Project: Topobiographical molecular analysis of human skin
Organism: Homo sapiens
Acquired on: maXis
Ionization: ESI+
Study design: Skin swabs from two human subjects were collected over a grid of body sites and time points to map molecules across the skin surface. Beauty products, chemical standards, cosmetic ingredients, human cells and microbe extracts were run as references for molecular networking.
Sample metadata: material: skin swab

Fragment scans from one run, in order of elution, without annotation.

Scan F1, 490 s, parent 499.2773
major [above 15% of base peak]: 105.0717 107.9669 145.1000 177.0947 225.1057 229.1405 465.3565 466.3626 481.4071 483.3558 497.3901
minor [below 15%]: 105.0309 140.1120 153.1378 168.1081 175.0169 175.0932 176.0151 178.0862 191.1044 199.1074 205.0879 209.1127 227.1301 246.1334 259.1040 339.3098 369.3358 444.0823 464.3734 482.3763 484.3254 496.3697 496.4173 496.9909 497.3493

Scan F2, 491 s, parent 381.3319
major [above 15% of base peak]: 105.0701 107.0845 109.1014 110.1031 115.0516 119.0828 125.1306 131.0839 133.1011 141.1601 143.0811 144.0864 145.1069 147.1156 151.1466 159.0795 159.1144 162.1332 168.0879 181.0919 189.1607 193.1934 198.1380 213.1604 216.1815 217.1971 227.1716 235.2399 241.1886 253.1984 255.2131 261.2512 273.2582 287.2663 339.3135 341.1985

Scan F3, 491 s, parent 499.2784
major [above 15% of base peak]: 105.0318 107.0829 123.0795 135.1119 141.1142 145.0977 167.1030 173.0916 177.0866 191.1181 203.0969 209.1135 213.1086 215.1042 218.9940 226.1121 241.1042 283.2268 325.2813 352.2227 415.2428 423.2296 429.2758 465.3601 466.3592 467.3738 475.8267 496.3890
minor [below 15%]: 207.0990 241.1342 313.1689 377.2004 457.3099

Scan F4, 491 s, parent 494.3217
major [above 15% of base peak]: 105.0317 177.0898 178.0937
minor [below 15%]: 95.0786 106.0363 115.1114 123.0374 166.9942 175.1274 195.0993 197.1095 205.1107 210.1095 231.1710 239.1439 263.2407 265.2526 283.2220 284.2394 307.1744 355.2860 359.6758 403.7407 449.3750 450.3875 451.3517 451.3897 471.3487 474.4356 477.3074 477.4197 491.3589 491.3928

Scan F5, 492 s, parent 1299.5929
major [above 15% of base peak]: 177.0890 255.1570 377.1934 378.1970 577.2993 777.4011
minor [below 15%]: 105.0313 111.0413 123.0426 178.0929 183.1007 201.1091 202.1149 221.0746 311.1452 379.2058 383.2029 384.2043 401.2160 402.2196 506.2438 523.2422 578.3037 778.4094 779.4120 905.4516 923.4643 977.5077 978.5095 980.4839 1105.5636 1106.5598 1107.5542 1123.5625 1124.5576 1177.5906

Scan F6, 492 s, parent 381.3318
major [above 15% of base peak]: 91.0511 97.0623 97.0976 109.0990 117.0671 119.0875 123.1158 127.1467 130.0737 133.1024 134.1062 141.1620 143.0834 145.0975 146.0987 147.1135 159.1161 165.1520 173.1345 189.1634 195.9193 199.1481 203.1734 222.0793 223.1449 227.1820 233.2269 241.1959 247.2424 248.2371 279.1495 287.2701 297.2586 325.2874 362.3503 363.3039

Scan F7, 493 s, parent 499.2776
major [above 15% of base peak]: 102.0671 109.0999 123.0442 125.0570 141.1106 149.0968 151.0806 177.0901 223.0967 239.0902 261.1755 330.2087 355.3039 377.1831 397.3147 465.3328 467.3593 481.8303 483.3729 497.3234 497.3785

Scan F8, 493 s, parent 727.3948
major [above 15% of base peak]: 365.1324 366.1375
minor [below 15%]: 107.0783 141.1604 163.1320 177.0902 199.1410 203.0401 203.1874 223.1414 225.1145 227.1266 247.0512 250.1546 251.0453 259.1263 283.1497 290.2222 295.0585 324.2600 337.1000 349.8980 363.0506 363.2941 367.1378 385.2781 405.9486 407.3519 417.1895 457.2459 471.2420 483.3747 540.3977 707.5567 723.3151 724.3242

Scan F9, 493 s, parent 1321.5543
major [above 15% of base peak]: 129.0503 175.0720 177.0902 178.0891 193.8571 222.1029 255.1549 256.1617 257.1395 267.1599 275.1247 329.1220 377.1907 378.1886 383.1934 402.2245 482.2710 545.2235 599.2728 745.3350 799.3822 914.3892 945.4446 947.4479 977.5349 999.4868 1000.4926 1169.5166 1199.5996 1200.6073 1202.6698 1260.7191 1291.1853 1316.6680 1317.6802 1318.6898

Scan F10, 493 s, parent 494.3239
major [above 15% of base peak]: 105.0329 177.0889 178.0933
minor [below 15%]: 119.0436 122.1043 123.0487 129.0503 134.0900 149.0954 163.1117 179.0885 179.1333 191.1006 193.0772 193.1159 195.0409 207.1687 209.1191 225.1593 241.1402 245.1954 256.9482 283.2266 283.2635 284.2280 310.2833 343.3059 355.2828 356.2837 361.2081 379.3135 450.4016 453.3219 457.3607 475.3755 477.3225

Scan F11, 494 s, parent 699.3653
major [above 15% of base peak]: 337.1014 338.1032
minor [below 15%]: 93.0673 106.0726 111.0773 123.1125 161.0993 163.0787 175.1352 183.1321 191.1800 193.1159 199.1326 222.1977 249.1719 250.1766 255.2524 262.1467 269.1393 283.1397 296.2105 313.2707 321.2455 337.2656 339.1040 343.1564 370.3068 377.2066 382.2503 386.2880 441.2586 495.3578 501.3349 555.3427 696.4734 697.4529

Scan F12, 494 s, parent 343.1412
major [above 15% of base peak]: 105.0311 163.0733
minor [below 15%]: 106.0379 107.0392 164.0750 257.2383 280.0270 292.1934 301.1687 340.3983
